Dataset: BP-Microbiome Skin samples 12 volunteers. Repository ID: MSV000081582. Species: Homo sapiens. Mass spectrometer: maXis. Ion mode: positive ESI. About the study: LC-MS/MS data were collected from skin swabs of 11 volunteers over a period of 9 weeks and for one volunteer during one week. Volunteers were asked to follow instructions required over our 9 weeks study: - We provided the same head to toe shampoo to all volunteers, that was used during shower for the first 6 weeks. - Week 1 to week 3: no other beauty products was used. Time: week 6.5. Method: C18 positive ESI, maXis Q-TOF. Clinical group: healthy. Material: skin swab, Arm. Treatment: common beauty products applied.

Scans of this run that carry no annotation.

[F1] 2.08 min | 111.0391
87.0047 (999)
93.0421 (415)
95.9368 (610)
96.0809 (506)
97.0283 (947)
99.0102 (921)
100.0295 (221)
102.0317 (843)

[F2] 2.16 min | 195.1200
109.0625 (283)
126.0554 (255)
135.0881 (255)
136.0742 (58)
138.0664 (999)
153.0545 (307)
159.1187 (182)
160.9747 (317)
177.1126 (322)
179.1010 (259)

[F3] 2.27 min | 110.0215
87.0053 (358)
98.0157 (462)
98.5131 (999)
99.9520 (326)
100.2503 (277)

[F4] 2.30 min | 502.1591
153.0932 (271)
173.1466 (239)
185.0865 (303)
188.0942 (282)
195.0831 (298)
207.0621 (223)
228.1824 (266)
231.2104 (356)
245.0254 (245)
277.1909 (282)
283.0566 (228)
283.1436 (234)
286.1790 (345)
288.0957 (239)
305.1305 (228)
325.0370 (298)
334.1351 (282)
339.1028 (228)
343.0016 (228)
343.1158 (250)
355.1540 (223)
449.1853 (245)
457.0264 (245)
457.1921 (271)
496.5183 (292)
500.2240 (250)
500.2729 (292)
502.1590 (999)

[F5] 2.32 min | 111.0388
79.0272 (234)
88.0021 (874)
88.0189 (749)
92.0496 (999)
106.9777 (172)

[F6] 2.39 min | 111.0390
87.0016 (291)
96.0069 (89)
97.0302 (500)
98.8678 (127)
99.0139 (462)
99.0260 (999)

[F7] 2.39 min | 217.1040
139.0817 (288)
144.0679 (369)
153.1325 (434)
181.0830 (478)
183.0990 (293)
187.0759 (337)
199.0990 (179)
217.1074 (999)

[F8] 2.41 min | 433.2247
106.0504 (342)
116.0724 (335)
133.0463 (521)
152.0741 (300)
163.0393 (428)
175.0720 (307)
203.0636 (350)
215.1200 (428)
217.1717 (300)
231.1759 (999)
265.0477 (328)
284.1205 (771)
284.1916 (407)
296.1926 (321)
296.9697 (235)
297.0793 (257)
302.1237 (293)
303.1301 (185)
305.9053 (185)
327.0903 (300)
329.1140 (293)
337.1763 (407)
357.1161 (307)
360.7165 (371)
386.1988 (421)
388.2055 (250)
390.2528 (278)
431.2014 (271)

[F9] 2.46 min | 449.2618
95.9036 (394)
102.0537 (258)
123.0822 (284)
129.1029 (568)
145.0527 (289)
147.0755 (394)
173.0812 (321)
173.1335 (252)
175.0509 (337)
175.0693 (252)
205.1385 (342)
211.0487 (294)
215.1433 (337)
229.1263 (294)
241.1202 (284)
241.1418 (310)
243.0627 (252)
248.1001 (252)
258.1893 (263)
270.1402 (273)
275.1129 (326)
359.1551 (279)
365.2121 (263)
371.0478 (284)
409.2945 (279)
420.2418 (294)
434.1787 (405)
449.2622 (999)

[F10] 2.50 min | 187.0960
95.0858 (221)
96.0887 (298)
114.0934 (287)
123.0818 (497)
134.0641 (177)
141.0890 (326)
151.0729 (375)
158.0996 (177)
168.1065 (177)
169.0641 (326)
169.0874 (304)
170.0841 (210)
187.0987 (999)

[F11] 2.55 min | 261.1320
95.0471 (899)
121.1053 (671)
141.0866 (571)
146.0432 (814)
151.0927 (871)
160.9317 (599)
169.0874 (828)
176.9683 (899)
177.0027 (614)
183.0385 (657)
200.1158 (485)
205.1272 (428)
207.1022 (542)
207.1365 (243)
214.1399 (657)
227.1357 (414)
233.0641 (642)
237.0016 (757)
243.1232 (999)
243.1588 (243)
245.1437 (557)
251.0876 (871)
261.1323 (828)

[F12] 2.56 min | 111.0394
87.0017 (91)
96.0088 (239)
98.5118 (999)
98.8204 (162)

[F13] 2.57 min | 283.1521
91.0530 (452)
123.0780 (539)
125.0975 (478)
139.1149 (321)
179.1357 (452)
183.0951 (469)
191.0587 (356)
195.0999 (539)
199.1133 (148)
209.1098 (408)
219.1392 (356)
221.0473 (348)
224.1527 (356)
232.2607 (530)
237.1334 (391)
251.0588 (391)
251.0843 (565)
251.1533 (321)
253.1705 (495)
260.0932 (539)
262.8647 (356)
265.1062 (252)
265.1404 (678)
267.1169 (408)
283.1487 (999)

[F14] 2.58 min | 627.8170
86.0974 (384)
129.1001 (813)
147.0710 (384)
175.0695 (333)
182.1093 (333)
221.0750 (653)
230.1207 (391)
237.1120 (320)
237.1396 (327)
254.0993 (640)
327.0295 (307)
333.6887 (352)
335.1572 (423)
354.6825 (480)
366.1953 (320)
379.1953 (307)
392.2075 (371)
397.2115 (320)
403.2126 (551)
418.7561 (314)
424.7657 (346)
440.7111 (397)
447.7499 (352)
456.2834 (340)
460.5269 (340)
504.7520 (397)
542.7527 (359)
627.8198 (999)

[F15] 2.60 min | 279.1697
86.0971 (555)
107.0539 (509)
108.0455 (536)
146.1010 (527)
147.1119 (407)
166.0894 (999)
167.0952 (407)
173.0918 (490)
201.0394 (277)
207.1366 (315)
215.1464 (583)
228.0685 (684)
229.0633 (416)
233.1674 (453)
243.1621 (472)
251.0272 (481)
252.1687 (370)

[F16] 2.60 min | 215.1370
95.0491 (213)
99.0538 (282)
109.0646 (324)
111.0793 (223)
130.0052 (207)
141.0513 (292)
154.1246 (287)
155.1066 (298)
155.1739 (42)
163.0496 (425)
163.0699 (207)
168.0809 (244)
172.1307 (175)
172.9533 (260)
173.0565 (324)
185.0802 (271)
185.9846 (356)
195.0610 (303)
198.1215 (330)
215.1355 (999)

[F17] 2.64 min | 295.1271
107.0847 (615)
120.0772 (494)
126.1022 (483)
127.0416 (560)
130.0958 (824)
133.0525 (637)
139.0539 (560)
166.0875 (769)
171.1228 (999)
200.2340 (626)
210.1228 (439)
231.0291 (527)
231.1651 (571)
232.0667 (648)
232.9245 (395)
233.1157 (845)
233.2311 (384)
236.9344 (692)
237.1302 (527)
250.1020 (450)
251.1405 (384)
263.7936 (395)
274.0655 (703)
276.2551 (560)
277.1089 (549)
278.0919 (483)
287.0811 (395)
293.0671 (648)

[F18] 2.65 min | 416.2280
89.0646 (379)
115.0389 (379)
120.9742 (237)
123.1132 (272)
133.0831 (232)
160.0679 (288)
168.1092 (308)
172.1280 (202)
182.0904 (232)
193.0007 (242)
199.1468 (278)
202.1086 (399)
215.1463 (272)
216.1204 (257)
221.1359 (202)
223.1091 (212)
228.1225 (298)
239.1488 (197)
242.1463 (343)
287.0692 (207)
316.1106 (222)
327.1998 (313)
344.1736 (293)
353.1527 (202)
388.1430 (182)
400.9880 (207)
414.2689 (298)
416.2250 (999)

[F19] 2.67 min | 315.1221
99.0479 (211)
99.0835 (342)
107.0703 (263)
116.0403 (211)
149.0575 (999)
150.0609 (285)
155.0773 (440)
171.1098 (400)
181.0885 (337)
185.1154 (177)
189.0471 (188)
193.0836 (308)
196.1147 (320)
211.0705 (223)
217.1162 (228)
229.0663 (257)
233.1583 (257)
245.1190 (223)
252.1529 (291)
267.1330 (331)
270.1796 (251)
278.0423 (143)
279.1340 (314)
280.1479 (297)
281.1803 (188)
297.2269 (257)
297.9094 (251)
300.0198 (365)

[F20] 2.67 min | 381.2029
116.0725 (709)
122.0436 (999)
123.0801 (725)
125.0942 (709)
157.0716 (806)
158.1147 (709)
165.0662 (887)
191.0916 (903)
215.0881 (693)
225.0941 (790)
225.1180 (725)
247.2025 (838)
272.1667 (661)
293.1318 (967)
312.2663 (97)
315.1783 (548)
315.7326 (387)
321.1724 (951)
341.2222 (790)
345.1702 (161)
359.2534 (741)
361.1172 (612)
362.2097 (661)
362.3043 (725)
363.1944 (774)
377.8647 (758)
379.3578 (274)

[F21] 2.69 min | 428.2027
87.0481 (185)
101.0701 (211)
104.1044 (228)
105.1108 (228)
114.0913 (289)
148.0610 (293)
159.0911 (224)
178.0119 (254)
184.0722 (711)
224.0395 (263)
226.1058 (301)
239.1181 (172)
245.1458 (202)
265.1255 (172)
269.1675 (177)
287.0474 (215)
332.1397 (198)
355.1654 (233)
368.1701 (190)
369.2008 (168)
370.1831 (185)
379.2105 (310)
382.1817 (172)
383.1189 (233)
393.0541 (237)
410.2807 (245)
426.1514 (185)
428.2026 (999)

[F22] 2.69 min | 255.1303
85.0308 (365)
91.0529 (443)
99.0458 (999)
127.0752 (504)
147.1143 (513)
150.0585 (495)
157.0591 (530)
157.1214 (417)
167.0669 (382)
194.1153 (321)
202.0921 (200)
231.0443 (313)
237.1449 (513)
238.1599 (226)
239.1510 (782)

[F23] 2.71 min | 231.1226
121.1010 (182)
139.0492 (235)
139.0750 (200)
150.0584 (311)
153.1228 (129)
155.1045 (264)
158.1372 (259)
159.0785 (170)
159.1262 (282)
167.1029 (247)
175.0940 (341)
185.1117 (347)
213.1101 (999)
213.9176 (311)
214.1118 (264)
214.9860 (253)
215.0880 (200)
215.1230 (300)
231.1265 (611)

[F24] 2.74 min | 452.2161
109.0770 (309)
109.0957 (280)
110.0717 (363)
131.1159 (327)
156.0753 (303)
167.1029 (297)
182.0958 (274)
205.1273 (357)
226.1422 (345)
247.8029 (256)
251.0870 (345)
251.1280 (315)
261.1526 (285)
270.1697 (280)
278.9579 (268)
281.1349 (357)
294.1776 (327)
298.8571 (303)
320.1954 (262)
339.1872 (297)
363.1561 (274)
398.1707 (303)
406.2283 (470)
407.2222 (404)
408.2177 (321)
434.2287 (321)
450.1298 (363)
452.2195 (999)

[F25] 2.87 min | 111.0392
99.0121 (999)
106.1016 (161)
108.0476 (677)

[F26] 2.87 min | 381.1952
125.1353 (559)
134.1102 (856)
140.0708 (523)
173.0971 (821)
179.9507 (821)
181.0832 (630)
182.0905 (714)
203.1193 (630)
238.0864 (666)
250.0864 (547)
267.1363 (785)
286.0918 (678)
289.1936 (832)
292.2272 (594)
293.0332 (594)
301.1607 (654)
303.1373 (500)
309.1198 (559)
324.1670 (594)
327.1323 (618)
335.1355 (511)
337.0853 (535)
345.1495 (999)
363.1488 (666)
363.2016 (773)
364.1533 (785)
365.1555 (749)
379.1856 (547)

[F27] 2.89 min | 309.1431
89.0364 (95)
107.0846 (120)
121.0398 (120)
121.1120 (48)
123.1176 (93)
127.1155 (128)
139.0511 (177)
144.0609 (40)
159.1111 (69)
169.0461 (103)
173.1153 (88)
189.0525 (86)
220.0681 (170)
221.0679 (101)
226.8871 (99)
228.1435 (111)
232.0728 (84)
238.0792 (244)
239.0873 (88)
239.1119 (126)
272.9018 (118)
275.1505 (118)
290.1003 (99)
291.1298 (147)
293.0739 (67)
307.1094 (103)
307.1411 (65)
309.1450 (999)

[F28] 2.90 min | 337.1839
97.0695 (229)
110.9913 (200)
133.0670 (266)
139.0492 (308)
139.1101 (291)
140.1155 (191)
151.0950 (212)
156.1359 (183)
159.0560 (179)
170.0997 (275)
177.0636 (216)
198.0934 (175)
199.1440 (204)
200.0135 (275)
218.0340 (262)
233.1279 (221)
243.1248 (296)
251.1847 (183)
277.1453 (216)
278.1848 (225)
283.0334 (208)
296.3365 (187)
313.0747 (204)
317.1010 (154)
318.0434 (229)
320.1599 (291)
335.1572 (191)
337.1823 (999)

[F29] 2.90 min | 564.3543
133.0846 (288)
167.0703 (215)
168.0731 (179)
177.1094 (200)
199.7870 (168)
207.0622 (175)
216.1360 (182)
257.0791 (175)
268.0858 (241)
280.8870 (241)
282.0677 (244)
285.1644 (197)
292.0334 (204)
297.1583 (262)
305.1306 (200)
323.1429 (219)
325.2093 (193)
350.1295 (175)
360.1205 (175)
475.8826 (288)
476.0388 (197)
521.1807 (171)
547.3276 (999)
548.3337 (204)
550.3324 (211)
556.5618 (193)
562.6282 (204)
564.3503 (642)

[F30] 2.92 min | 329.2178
93.0690 (106)
107.0826 (105)
110.0717 (89)
140.0755 (99)
147.1215 (98)
149.0601 (142)
149.1369 (96)
151.0744 (99)
155.1060 (216)
168.0525 (89)
175.1194 (160)
207.0851 (98)
208.1420 (98)
208.1736 (126)
209.1170 (213)
217.1777 (94)
219.0793 (153)
231.0866 (94)
235.1308 (94)
239.1119 (98)
253.1380 (106)
264.1327 (89)
295.1536 (101)
299.0873 (121)
301.1089 (117)
301.1537 (131)
327.2379 (103)
329.2181 (999)

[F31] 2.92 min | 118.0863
99.0458 (112)
118.0859 (999)

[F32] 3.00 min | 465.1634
109.0250 (500)
121.0401 (999)
127.0707 (393)
157.0914 (328)
159.0735 (352)
177.0556 (344)
182.0823 (311)
193.0587 (360)
211.0950 (401)
211.1383 (319)
250.0799 (426)
273.0922 (393)
276.1295 (311)
291.1134 (303)
319.1610 (385)
328.7103 (573)
329.1032 (311)
353.1489 (344)
392.2504 (475)
411.2354 (377)
425.0768 (450)
447.1567 (516)
447.2199 (450)
449.1769 (336)
449.2696 (516)
450.1802 (344)
462.9614 (303)
465.1642 (819)

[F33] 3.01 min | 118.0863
97.0107 (299)
118.0860 (999)

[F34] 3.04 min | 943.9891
121.0682 (342)
193.1167 (329)
235.1476 (397)
263.0998 (356)
320.9571 (294)
323.0760 (308)
354.2107 (308)
387.0706 (294)
420.1360 (280)
437.1706 (370)
445.1331 (301)
446.8712 (342)
459.0602 (280)
491.2215 (280)
519.4756 (404)
563.1940 (349)
577.2069 (342)
612.1511 (267)
629.2375 (287)
643.1315 (342)
677.9841 (370)
681.3372 (274)
745.0988 (287)
788.2937 (294)
829.2043 (301)
857.1189 (349)
892.1157 (459)
943.9871 (999)

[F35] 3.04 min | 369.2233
123.0801 (390)
125.0552 (291)
127.1200 (681)
167.1003 (354)
169.0745 (381)
183.1058 (436)
203.0909 (390)
211.0170 (427)
211.1037 (436)
229.1144 (336)
232.9548 (354)
245.1438 (418)
251.0901 (500)
253.1418 (354)
260.9888 (445)
263.2385 (236)
265.1352 (209)
279.1106 (390)
297.0658 (445)
310.1655 (527)
317.0939 (281)
332.1904 (536)
333.1948 (336)
339.0187 (281)
349.1964 (400)
351.2155 (227)
367.2056 (754)
369.2270 (999)

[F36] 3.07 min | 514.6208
171.1114 (560)
172.1174 (652)
177.0528 (571)
181.0482 (999)
181.0749 (663)
201.1248 (744)
222.0767 (551)
246.0688 (581)
247.1302 (917)
259.1612 (601)
267.1660 (693)
268.1666 (846)
270.1302 (571)
273.1905 (703)
286.1587 (632)
322.1438 (744)
327.1369 (693)
327.2124 (612)
340.0587 (571)
360.2747 (673)
368.1964 (795)
376.1851 (540)
470.9253 (968)
472.1858 (591)
477.2057 (581)
478.1355 (612)
497.1916 (581)
514.6270 (601)

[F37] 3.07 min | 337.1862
89.0570 (281)
98.9508 (457)
99.0774 (281)
121.0353 (267)
121.0703 (584)
139.0471 (366)
139.0631 (387)
139.1201 (373)
139.1244 (429)
149.0106 (457)
182.0473 (281)
199.1438 (809)
237.0320 (295)
248.1657 (387)
255.0492 (218)
256.8876 (401)
257.0150 (359)
275.1490 (514)
303.1437 (316)
305.1198 (338)
317.0724 (394)
318.6850 (415)
319.1770 (640)
321.1705 (316)
329.2076 (316)
330.1894 (338)
335.1495 (302)
337.1873 (999)

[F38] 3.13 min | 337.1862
121.0408 (230)
121.0900 (366)
122.1116 (314)
127.1177 (439)
139.0234 (340)
139.1146 (555)
167.1028 (293)
175.0562 (377)
181.0323 (178)
183.1353 (319)
186.0984 (188)
191.0723 (340)
199.1412 (267)
201.0111 (209)
210.0853 (256)
214.0484 (251)
235.1659 (335)
249.1000 (178)
251.2980 (377)
256.9961 (209)
279.1504 (251)
293.0942 (183)
302.1895 (220)
303.1648 (194)
317.1186 (356)
319.1701 (199)
327.1155 (267)
337.1841 (999)

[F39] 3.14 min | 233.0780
81.0350 (316)
114.9805 (389)
123.0835 (466)
129.0571 (316)
133.0808 (200)
133.1243 (216)
134.1055 (289)
151.0726 (572)
154.9881 (150)
169.0848 (228)
169.1242 (300)
170.1515 (316)
174.0870 (305)
179.1116 (244)
179.1302 (178)
184.0404 (305)
187.0962 (216)
197.1190 (638)
197.2353 (161)
198.1269 (261)
212.0579 (111)
215.1337 (999)
217.0780 (450)
233.0743 (350)

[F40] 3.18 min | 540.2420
133.1175 (277)
140.0675 (270)
151.0376 (250)
151.0805 (195)
161.0579 (195)
163.0740 (368)
165.0917 (192)
167.0104 (179)
177.0916 (589)
178.0998 (189)
180.1054 (244)
181.0488 (999)
195.0998 (176)
199.0706 (176)
200.0849 (185)
221.1186 (185)
228.1075 (182)
231.1863 (182)
285.1107 (299)
331.1875 (179)
342.1481 (208)
343.1013 (205)
391.1410 (189)
404.4828 (195)
429.2307 (182)
429.3831 (218)
509.9908 (250)
524.2394 (247)

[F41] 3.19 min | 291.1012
113.1293 (443)
144.9857 (278)
165.0227 (382)
175.0037 (339)
179.1063 (382)
188.1352 (148)
231.0775 (321)
245.0722 (999)
246.0660 (235)
252.0897 (356)
256.1523 (122)
262.0883 (452)
263.0769 (469)
264.0907 (513)
265.0834 (513)
267.0485 (243)
267.0712 (313)
269.0599 (521)
289.1800 (148)
289.2442 (539)
289.2713 (487)
291.0994 (348)

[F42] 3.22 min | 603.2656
152.0399 (610)
165.0840 (536)
181.0537 (526)
197.0511 (610)
224.9479 (999)
227.0583 (578)
234.1701 (673)
245.0825 (757)
263.0773 (526)
267.1004 (536)
267.1557 (568)
294.1742 (547)
309.0916 (494)
311.0765 (536)
338.1335 (515)
351.1345 (557)
355.9714 (599)
370.0645 (610)
401.1712 (515)
405.2388 (568)
416.1665 (705)
417.9833 (568)
418.1581 (505)
421.0982 (557)
433.1812 (515)
507.3634 (631)
518.1942 (494)
600.6617 (799)

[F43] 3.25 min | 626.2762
105.0700 (564)
107.0476 (732)
144.1181 (511)
181.0911 (503)
187.1128 (458)
223.0912 (343)
235.0744 (480)
277.1346 (397)
297.1526 (663)
305.1548 (420)
314.9063 (579)
315.1602 (999)
316.1599 (862)
329.0383 (427)
357.1913 (442)
367.2399 (336)
393.0382 (541)
396.2054 (336)
426.1430 (366)
445.1749 (420)
463.1367 (465)
475.1844 (640)
501.1893 (442)
575.3074 (557)
578.0715 (480)
584.3018 (336)
591.7061 (381)
623.1782 (412)

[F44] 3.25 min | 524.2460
116.0831 (270)
137.0568 (270)
151.0438 (367)
164.0842 (286)
165.1274 (232)
174.0660 (259)
181.0469 (880)
195.0831 (324)
199.1776 (259)
209.0759 (437)
223.1239 (292)
229.8762 (297)
242.0194 (319)
279.0840 (340)
280.0845 (302)
301.1467 (227)
313.1485 (227)
331.1539 (999)
331.1946 (286)
344.2251 (227)
349.0477 (227)
368.1586 (265)
371.0632 (232)
376.9993 (275)
411.2112 (232)
463.0940 (248)
503.1762 (319)
522.2475 (254)

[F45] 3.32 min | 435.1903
93.0479 (67)
105.0700 (95)
107.0490 (564)
123.1153 (87)
127.1087 (66)
133.0652 (119)
139.0494 (452)
141.1291 (76)
157.0789 (69)
161.1083 (70)
172.0889 (66)
181.0483 (72)
185.0585 (66)
186.1228 (69)
191.0675 (67)
233.0944 (70)
247.1335 (109)
331.2163 (88)
333.2055 (104)
360.2108 (72)
363.2204 (76)
373.8870 (67)
403.2083 (83)
415.2564 (69)
417.1889 (79)
418.1783 (67)
433.2680 (67)
435.1903 (999)

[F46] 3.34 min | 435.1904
86.0973 (230)
107.0490 (629)
108.0529 (183)
121.0419 (200)
121.0616 (190)
123.0977 (203)
133.0612 (303)
133.0922 (170)
139.0496 (646)
140.0543 (183)
141.1551 (180)
167.0694 (243)
168.0808 (143)
195.0609 (153)
215.1346 (163)
221.0767 (166)
240.1335 (170)
257.1332 (176)
272.0649 (226)
291.1542 (163)
311.1641 (180)
325.1662 (153)
339.1102 (153)
344.1551 (170)
373.1455 (176)
394.2216 (196)
428.5184 (186)
435.1933 (999)

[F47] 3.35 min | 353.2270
109.0624 (208)
139.0398 (270)
140.0708 (239)
153.0982 (282)
160.9948 (251)
161.0957 (300)
166.0304 (245)
167.0437 (257)
171.1279 (325)
180.9975 (239)
195.1359 (282)
196.1452 (325)
207.0650 (233)
209.0493 (172)
216.1505 (282)
250.0957 (325)
288.7102 (190)
293.1692 (251)
295.2082 (355)
310.0395 (135)
315.0617 (282)
333.2020 (300)
335.2164 (435)
341.0532 (172)
349.9955 (202)
351.1736 (325)
351.2096 (257)
353.2297 (999)

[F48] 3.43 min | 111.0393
87.0054 (999)

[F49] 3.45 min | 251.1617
97.0636 (35)
101.0581 (140)
117.0769 (180)
143.1056 (148)
148.1190 (142)
169.0874 (188)
169.1210 (86)
192.0822 (183)
215.1434 (115)
233.1557 (102)
233.1825 (148)
241.1512 (150)
251.1617 (999)

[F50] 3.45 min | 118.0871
98.9568 (185)
99.0043 (185)
105.0150 (72)
118.0878 (999)

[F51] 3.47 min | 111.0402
88.5251 (367)
90.5264 (294)
97.0323 (405)
98.5132 (999)
99.5114 (372)
99.5312 (272)
100.1907 (94)
105.0151 (278)
109.0376 (372)
